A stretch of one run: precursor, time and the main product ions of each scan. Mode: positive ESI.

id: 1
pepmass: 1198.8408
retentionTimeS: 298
MZ: [687.3796,226.1184,687.8819,436.2558,511.2889,211.1444,323.1747,183.1482,688.3851,624.3712,469.2755,598.3036,327.1647,437.2571,244.1644,440.2491,1060.6185,408.2621,1059.6155,1190.6626,697.3678,946.5380,227.1209,422.2401,260.1075,198.1228,1190.4158,688.8901]
intensity: [100,99,69,59,37,36,29,28,28,27,22,21,20,19,18,18,17,17,17,17,16,16,15,15,14,14,14,14]

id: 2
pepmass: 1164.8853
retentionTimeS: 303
MZ: [226.1194,345.1776,436.2574,183.1486,211.1439,323.1709,640.3746,598.3007,327.1675,624.3700,507.2227,1143.6459,697.3715,470.2455,511.2857,339.2000,226.1503,198.1249,1059.6082,309.1559,555.3114,268.1313,640.8782,780.4220,1016.0775,244.1299,346.1810,408.2589]
intensity: [100,73,56,48,37,29,29,27,25,22,21,19,19,19,19,17,17,16,16,16,16,15,15,14,14,14,14,13]

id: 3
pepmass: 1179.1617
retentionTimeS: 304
MZ: [226.1187,341.1809,436.2561,211.1435,183.1498,511.2835,227.1222,323.1716,198.1235,905.4844,1059.6143,624.3705,327.1682,887.4781,342.1859,598.2972,115.0870,906.4789,437.2577,440.2507,533.3085,470.2400,339.2055,946.5434,1060.6194,453.2391,473.2368,493.2737]
intensity: [100,64,38,26,20,19,19,17,17,16,15,15,14,14,13,12,10,10,10,10,10,9,8,8,8,8,8,7]

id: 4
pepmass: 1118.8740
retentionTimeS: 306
MZ: [226.1192,211.1455,183.1502,436.2557,198.1245,323.1703,197.1293,367.2325,453.2448,344.1983,511.2906,217.1325,227.1209,566.3320,345.1786,598.2997,473.2384,268.1641,260.1075,410.2436,327.1689,318.1444,494.2788,129.1030,697.3714,452.2865,169.1332,340.1615]
intensity: [100,44,31,22,20,18,17,17,16,15,15,14,14,14,13,13,12,12,11,11,11,10,10,10,10,9,9,9]

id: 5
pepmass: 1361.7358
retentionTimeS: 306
MZ: [226.1183,211.1441,410.2383,436.2573,183.1474,323.1696,624.3700,453.2458,215.1364,245.1259,198.1213,367.2314,226.1551,458.2628,625.3710,354.1805,327.1706,197.1286,233.1273,227.1223,169.0983,437.2526,268.1622,511.2879,101.0730,408.2551,1060.6245,459.2595]
intensity: [100,39,31,29,28,26,25,24,23,23,22,22,20,19,18,18,18,16,16,15,14,14,14,13,13,13,13,13]

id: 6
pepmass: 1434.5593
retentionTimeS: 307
MZ: [215.1381,436.2537,226.1185,511.2879,624.3784,323.1718,183.1468,598.2981,211.1454,470.2424,440.2474,1190.4221,1407.9069,388.1589,198.1223,453.2391,408.2580,378.1966,1059.6162,226.1623,946.5460,1190.1598,1189.9143,260.1075,227.1187,356.1949,437.2595,697.3718]
intensity: [100,93,91,41,36,36,30,29,29,27,24,23,21,21,20,20,20,20,19,19,19,17,17,17,16,16,16,15]

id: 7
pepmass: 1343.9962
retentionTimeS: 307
MZ: [438.2342,226.1188,436.2532,439.2362,323.1710,211.1424,511.2845,624.3668,327.1645,399.2201,440.2472,215.1442,367.2304,378.2015,183.1513,598.2982,198.1254,341.1798,1293.0366,371.2220,130.0654,101.0687,324.1758,268.1641,356.1935,227.1208,286.1419,1143.6711]
intensity: [100,39,24,21,18,17,16,16,15,13,12,12,12,10,10,10,10,9,9,9,8,8,7,7,7,7,6,6]

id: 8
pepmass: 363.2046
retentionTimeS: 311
MZ: [237.1008,219.0914,238.1026,201.0826,255.1085,183.0684,363.2004,184.0055,239.0995,321.1640,161.0176,167.0231,177.0447,357.2438,132.9848,225.0146,213.0011,134.9934,327.2215,199.0281,231.9410,180.9815,203.0599,205.0386,220.0975,220.7605,262.9579]
intensity: [100,29,13,10,9,5,5,4,4,3,3,3,3,2,2,2,2,2,2,2,2,2,2,2,2,2,2]

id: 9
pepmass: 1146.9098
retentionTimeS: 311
MZ: [226.1185,183.1486,211.1439,436.2550,511.2925,203.1196,197.1288,624.3700,323.1711,470.2435,169.1354,697.3634,438.3073,198.1233,227.1207,388.1654,598.3056,507.2207,342.1831,217.1371,155.1180,205.1169,136.0754,453.2402,260.1038,341.1830,245.1323,257.1248]
intensity: [100,57,41,26,23,20,19,18,17,15,14,14,14,14,13,13,12,11,11,11,11,11,11,11,11,10,10,10]

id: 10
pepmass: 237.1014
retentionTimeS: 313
MZ: [237.1003,219.0892,201.0789,183.0741,129.0218,136.9555,115.0604,89.0587,201.8614,176.1163]
intensity: [100,22,14,6,5,4,4,4,4,3]

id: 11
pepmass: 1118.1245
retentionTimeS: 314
MZ: [226.1184,211.1447,183.1477,268.1633,473.2363,169.0972,453.2474,340.1602,323.1722,324.2305,339.1983,198.1233,367.2333,282.1794,327.1633,115.0849,411.2346,120.0784,410.2388,572.3224,381.2140,227.1196,226.1586,245.1314,227.1609,268.1239,598.3053,354.1791]
intensity: [100,57,42,35,31,26,26,25,24,23,23,22,22,22,22,21,20,19,18,18,18,17,17,17,17,17,17,16]

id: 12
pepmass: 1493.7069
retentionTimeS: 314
MZ: [226.1177,436.2523,381.2120,268.1265,399.2249,1293.3829,286.1407,624.3707,598.2979,371.2283,327.1656,1293.0311,511.2798,211.1454,905.4471,408.2603,437.2630,323.1736,507.2313,1143.6255,493.2718,887.4709,215.1378,185.0934,440.2478,625.3668,697.3810,356.1891]
intensity: [100,85,47,42,38,33,32,28,27,26,25,25,24,24,22,20,19,19,19,18,17,16,15,15,15,15,15,15]

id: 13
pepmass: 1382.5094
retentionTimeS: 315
MZ: [1363.7234,1364.7335,367.2329,682.3690,465.2134,1284.6934,226.1223,473.2396,584.3052,736.3660,410.2358,1365.7302,566.3276,411.2390,578.3114,1167.6085,579.2974,268.1633,683.3767,788.4337,460.2180,453.2398,480.3178,340.1653,318.1472,776.4694,1366.7311,244.1699]
intensity: [100,57,49,46,44,43,41,39,39,36,35,34,32,32,32,32,31,29,27,25,24,24,23,23,22,22,21,21]

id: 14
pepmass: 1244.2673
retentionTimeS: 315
MZ: [226.1179,286.1386,381.2095,341.1818,1172.1182,268.1271,399.2241,183.1497,1171.6150,400.2278,198.1197,371.2275,436.2513,397.2214,353.2178,598.3022,507.2255,245.1273,624.3715,309.1572,323.1737,408.2565,453.2854,511.2784,452.2844,185.0897,227.1247,1172.6329]
intensity: [100,83,71,69,65,55,51,40,38,33,30,29,28,26,25,24,22,22,20,20,20,20,20,20,20,19,19,19]

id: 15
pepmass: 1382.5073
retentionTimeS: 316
MZ: [1364.7333,1363.7292,410.2413,268.1652,578.2984,226.1190,1365.7319,244.1637,736.3616,211.1434,465.2156,367.2341,453.2455,1285.6914,566.3264,677.4036,183.1501,961.4695,889.5537,473.2357,682.3608,1284.6903,1167.6140,169.0978,422.2455,318.1450,261.1225,368.2316]
intensity: [100,87,74,65,62,59,59,51,48,47,47,45,44,41,41,35,33,32,31,30,30,29,29,29,29,29,27,26]

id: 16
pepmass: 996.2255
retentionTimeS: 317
MZ: [226.1188,183.1509,268.1308,323.1731,211.1432,436.2580,624.3716,286.1430,226.1550,354.1764,198.1275,507.2205,862.4762,339.2004,381.2137,453.2552,697.3625,397.2187,422.2392,115.0831,245.1296,197.1288,227.1090,169.1330,399.2241,388.1626,217.1356,598.3149]
intensity: [100,37,35,34,33,32,29,25,22,21,20,19,18,17,17,16,15,15,15,14,14,14,14,14,14,13,13,13]

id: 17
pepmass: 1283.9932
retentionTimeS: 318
MZ: [226.1194,211.1421,436.2573,136.0763,183.1478,1280.0728,410.2472,1280.4607,453.2442,624.3646,480.3170,323.1654,572.8257,245.1277,268.1672,169.1314,1280.2314,578.3023,1280.1705,470.2601,282.1826,862.4784,1059.6208,233.1270,1279.9081,226.1596,388.1609,473.2411]
intensity: [100,57,49,49,42,26,25,24,24,22,22,22,21,20,19,19,18,18,18,18,18,17,17,16,16,16,16,16]

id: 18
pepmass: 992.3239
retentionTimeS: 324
MZ: [226.1186,183.1504,211.1454,453.2451,115.0862,323.1687,327.1665,324.2305,261.1222,511.2845,640.3718,354.1738,410.2364,437.2199,318.1508,240.1326,470.2411,185.0934,507.2289,197.1272,436.2619,889.5433,169.1358,136.0745,624.3676,421.2772,198.1202,473.2332]
intensity: [100,41,35,24,21,20,19,16,16,15,14,14,14,14,14,14,13,13,13,12,12,12,12,12,12,11,11,11]

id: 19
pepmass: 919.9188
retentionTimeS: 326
MZ: [226.1182,211.1443,183.1512,323.1743,129.1010,640.3755,226.1553,233.1293,354.1723,198.1256,184.1509,327.1680,325.1841,197.1259,309.1554,217.1315,212.1398,340.1849,436.2533,227.1254,624.3774,770.4704,604.3304,227.1723,453.2530,440.2504,753.4405,507.2309]
intensity: [100,55,40,27,24,23,20,20,19,17,15,15,15,15,14,14,13,13,13,12,12,12,12,12,11,11,11,10]

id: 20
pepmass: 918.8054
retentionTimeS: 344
MZ: [226.1202,183.1481,169.1306,211.1413,507.2217,624.3710,197.1289,354.1759,110.0699,697.3772,325.1854,115.0888,326.1852,470.2509,640.3849,396.2291,198.1192,444.2464,452.2833,245.1276,453.2434,323.1755,552.3070,565.3185,233.1250,436.2538,217.1292,397.2184]
intensity: [100,37,31,24,23,22,21,20,19,17,17,17,17,16,16,15,15,15,14,14,13,13,13,13,12,12,12,12]

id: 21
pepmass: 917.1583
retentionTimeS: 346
MZ: [226.1196,110.0716,183.1499,211.1415,309.1536,282.1817,624.3747,240.1009,533.3099,453.2407,280.1687,834.5126,569.3161,626.3867,438.3114,313.1875,631.8769,777.0849,254.1533,641.3840,198.1176,568.8090,441.2441,325.1853,202.1225,171.1141,550.3320,322.1823]
intensity: [100,45,32,29,27,21,21,19,18,18,17,17,17,16,16,15,15,15,14,14,13,13,13,13,13,12,12,12]

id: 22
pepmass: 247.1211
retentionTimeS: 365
MZ: [247.1244,229.1091,211.1022,230.1159,91.0536,111.0109,112.9896,98.0976,133.0640,219.8742,214.1290,174.9482,135.0826,151.0237,219.0195,193.0512,188.9619,196.9493,134.9982,191.0262,227.0940,149.0673,165.0466,227.0395]
intensity: [100,67,48,16,11,11,10,10,10,10,9,9,9,9,8,8,8,8,8,8,8,8,8,8]

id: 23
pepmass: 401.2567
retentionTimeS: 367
MZ: [265.1330,247.1214,229.1106,211.1005,266.1348,283.1427,249.1525,248.1234,212.1033,327.1873,230.1161,288.1460]
intensity: [100,60,17,11,10,10,8,3,3,3,2,2]

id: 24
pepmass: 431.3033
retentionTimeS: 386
MZ: [223.0491,275.1532,349.1880,294.1950,331.1800,203.1117,293.1609,257.1436,131.0011,149.0135,167.0215,183.1707,276.1560,121.0348,239.1320,112.0281,257.2156,109.0994,240.1445,332.1795,294.7020,350.1934,224.0500,227.0404,184.1805,357.1956,168.0227,212.1192]
intensity: [100,89,69,57,53,52,38,35,30,28,27,18,14,13,12,11,11,10,9,9,7,7,7,7,6,6,6,6]

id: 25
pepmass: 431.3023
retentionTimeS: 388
MZ: [223.0493,275.1544,331.1778,349.1886,167.0238,203.1139,149.0122,131.0022,294.1970,257.2074,257.1389,239.1307,293.1670,258.1477,294.6982,276.1685,191.0198,183.1749,294.1589,116.9835,251.0611,185.0299,350.1878,376.2801,93.0198,181.0242,112.0273,192.0267]
intensity: [100,95,61,51,46,39,38,32,29,27,23,19,17,15,15,12,10,10,10,8,8,8,8,8,7,7,7,7]

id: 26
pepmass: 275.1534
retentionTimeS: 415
MZ: [275.1532,257.1443,239.1303,258.1461,217.0732,221.1320,233.0287,147.0633,123.0843,221.1009,223.1546,91.0540,258.3042,121.0266,117.0717,129.0145,223.0217,96.9991,239.0935,241.0637,240.1308,197.0909,145.1022,177.0422]
intensity: [100,22,15,5,2,2,1,1,1,1,1,1,1,1,1,1,1,1,1,1,1,1,1,1]

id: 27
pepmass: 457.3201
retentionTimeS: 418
MZ: [275.1529,293.1633,257.1428,239.1309,276.1567,294.1692,311.1744,277.1849,258.1440,240.1369,277.1560]
intensity: [100,41,21,15,10,6,5,5,3,3,2]

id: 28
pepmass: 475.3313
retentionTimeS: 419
MZ: [275.1534,293.1634,257.1435,276.1579,239.1350,311.1763,294.1674,457.3222,258.1473,277.1569,475.3269,341.2154,439.3109,279.0399]
intensity: [100,71,42,24,14,7,6,4,3,3,3,3,2,2]

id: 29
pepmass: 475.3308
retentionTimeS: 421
MZ: [275.1539,293.1643,257.1431,239.1351,276.1610,294.1650,311.1731,457.3259,295.1695,258.1493,475.3335,473.3523,82.0017]
intensity: [100,43,25,21,6,5,4,3,3,3,2,2,2]

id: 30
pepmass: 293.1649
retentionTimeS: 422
MZ: [275.1521,293.1612,257.1402,239.1289,276.1533,91.0575,277.1813,195.0366,154.9507,283.9638,171.1444,198.9643,86.9761,164.9841,231.0087,241.1572,240.1363,205.0869,119.0146,189.1257,167.0565]
intensity: [100,57,40,24,17,5,5,4,4,4,4,4,4,4,4,4,3,3,3,3,3]

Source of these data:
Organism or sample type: Homo sapiens
MS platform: maXis
Clinical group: healthy
Extract: methanol-water (4:1)
Method: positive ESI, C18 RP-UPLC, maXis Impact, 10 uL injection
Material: breast milk
Keywords: breast milk, GNPS, SEED CMI
Repository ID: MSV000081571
